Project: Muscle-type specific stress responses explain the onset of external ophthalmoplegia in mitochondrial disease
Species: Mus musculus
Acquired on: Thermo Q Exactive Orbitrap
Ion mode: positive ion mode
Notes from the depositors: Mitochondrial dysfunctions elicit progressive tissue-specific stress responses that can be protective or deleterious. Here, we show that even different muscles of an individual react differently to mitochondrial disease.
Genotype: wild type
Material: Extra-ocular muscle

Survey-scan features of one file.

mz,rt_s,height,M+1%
436.342,5,8.4e4,-
167.154,6,2.9e5,13
82.053,16,1.2e6,-
104.071,22,1.2e6,-
160.076,25,1.2e6,-
82.053,25,1.2e6,-
114.066,25,1.1e6,-
104.071,34,1.3e6,-
82.053,34,1.1e6,-
114.066,34,1.1e6,-
104.071,39,1.3e6,-
114.066,40,9.6e5,-
104.071,45,1.5e6,-
82.053,45,1.2e6,-
114.066,45,1.0e6,-
118.082,45,9.1e4,-
313.176,47,1.1e5,-
186.222,48,2.7e5,-
114.066,60,9.8e5,-
82.053,61,1.1e6,-
250.051,66,4.5e5,9
193.134,66,2.1e5,-
104.071,82,1.6e6,-
144.982,82,4.5e5,7
82.053,83,1.1e6,-
104.071,92,1.8e6,-
82.053,92,1.3e6,-
114.066,92,1.1e6,-
146.980,93,2.1e5,-
118.082,105,9.4e4,-
104.071,113,1.6e6,-
212.091,113,1.1e5,-
82.053,114,1.2e6,-
79.383,119,3.9e5,-
328.200,119,2.1e5,81
288.688,119,1.3e5,-
384.582,120,2.6e5,54
323.528,120,2.4e5,-
418.255,120,1.3e5,-
598.540,120,1.1e5,-
417.920,120,9.2e4,-
350.207,121,1.2e6,55
290.189,121,7.4e5,57
79.494,121,6.6e5,-
492.323,121,5.5e5,27
427.378,121,3.6e5,30
444.404,121,2.8e5,31
484.788,121,2.3e5,-
472.436,121,1.8e5,-
570.509,121,1.6e5,-
441.393,121,1.3e5,-
304.864,121,1.3e5,-
514.446,121,8.8e4,-
528.499,121,8.6e4,-
434.780,122,1.4e6,57
343.199,122,3.3e5,-
491.796,122,3.1e5,79
499.305,122,2.8e5,-
332.185,122,2.3e5,-
365.212,122,2.3e5,46
708.511,122,2.2e5,-
801.507,122,9.7e4,-
357.214,123,1.0e6,40
515.290,123,7.6e5,26
399.347,123,3.3e5,-
400.342,123,3.0e5,-
414.357,123,2.7e5,-
460.293,123,2.1e5,-
458.420,123,1.6e5,-
484.436,123,1.5e5,-
456.404,123,1.4e5,-
411.383,123,1.4e5,-
488.325,123,1.2e5,-
663.453,124,1.7e6,-
456.793,124,4.2e5,-
755.494,124,3.4e5,-
384.208,124,2.6e5,-
59.573,124,2.4e5,-
699.406,124,2.3e5,-
79.606,124,2.3e5,-
509.288,124,2.2e5,-
75.607,124,2.0e5,-
383.352,124,1.6e5,-
425.775,124,1.4e5,-
379.321,124,1.4e5,-
293.191,126,1.5e6,9
441.788,126,1.5e6,42
473.191,126,1.4e6,29
344.316,126,9.9e5,23
473.318,126,5.4e5,-
299.251,126,3.8e5,-
736.541,126,3.5e5,-
800.504,126,2.6e5,-
736.401,126,2.4e5,-
397.331,126,2.2e5,-
372.219,126,2.2e5,-
79.718,126,1.5e5,-
388.252,126,1.5e5,-
488.394,126,1.5e5,-
428.372,126,1.5e5,-
437.362,126,1.4e5,-
79.494,127,1.4e6,-
141.066,127,9.8e5,-
79.607,127,8.8e5,-
712.452,127,8.6e5,47
532.316,127,8.4e5,39
529.254,127,6.8e5,-
371.315,127,5.5e5,-
498.803,127,5.3e5,-
178.615,127,5.0e5,-
610.184,127,3.9e5,-
163.112,127,2.0e5,-
59.572,127,1.3e5,-
730.463,128,1.5e6,47
327.289,128,1.3e6,22
664.457,128,9.0e5,18
585.317,128,7.7e5,39
490.344,128,5.5e5,-
386.326,128,5.3e5,-
372.311,128,3.9e5,-
264.240,128,3.6e5,-
355.320,128,3.4e5,-
530.348,128,3.3e5,-
315.204,128,3.3e5,-
430.389,128,2.8e5,-
531.408,128,2.0e5,-
82.938,128,1.6e5,-
178.866,128,1.6e5,-
391.284,129,1.5e6,-
314.241,129,1.2e6,-
462.146,129,6.9e5,-
713.421,129,6.3e5,-
636.592,129,6.1e5,52
447.348,129,6.0e5,-
307.129,129,5.5e5,-
419.315,129,5.3e5,-
714.570,129,3.7e5,-
604.442,129,3.6e5,-
416.373,129,3.2e5,-
219.168,129,2.8e5,-
719.423,129,2.6e5,-
389.305,129,2.4e5,-
407.316,129,2.0e5,-
511.303,129,1.9e5,-
341.269,130,6.4e5,-
430.352,130,5.0e5,-
735.397,130,4.0e5,-
55.812,130,2.9e5,-
358.331,130,2.8e5,-
599.390,131,2.0e6,-
485.289,131,1.9e6,33
585.374,131,1.6e6,37
253.252,131,1.5e6,19
337.274,131,7.9e5,-
225.221,131,4.2e5,-
444.368,131,2.8e5,-
316.275,131,2.3e5,-
277.216,133,2.0e6,19
253.216,133,1.8e6,23
384.772,133,1.7e6,49
360.310,133,1.2e6,23
341.305,133,1.2e6,-
677.682,133,1.2e6,-
444.332,133,1.1e6,-
323.258,133,1.1e6,-
438.379,133,1.0e6,-
372.274,133,8.6e5,-
356.371,133,8.4e5,-
343.284,133,8.3e5,-
245.226,133,7.8e5,-
482.405,133,7.6e5,-
331.248,133,6.9e5,-
358.294,133,6.8e5,-
235.206,133,5.8e5,-
380.337,133,5.7e5,-
427.305,133,5.7e5,-
458.347,133,5.7e5,-
510.318,133,5.6e5,-
364.248,133,5.6e5,-
388.269,133,4.9e5,-
328.257,133,4.6e5,-
246.152,133,4.4e5,-
249.221,133,4.4e5,-
462.358,133,4.3e5,-
351.289,133,4.2e5,-
350.232,133,4.0e5,-
400.306,133,3.9e5,-
442.316,133,3.9e5,-
207.174,133,3.3e5,-
356.234,133,3.2e5,-
440.300,133,3.0e5,-
318.291,133,2.7e5,-
411.310,133,2.7e5,-
351.253,133,2.4e5,-
285.242,134,1.9e6,-
302.269,134,1.1e6,-
399.250,134,9.6e5,-
422.347,134,9.3e5,-
366.373,134,7.9e5,-
280.235,134,7.0e5,-
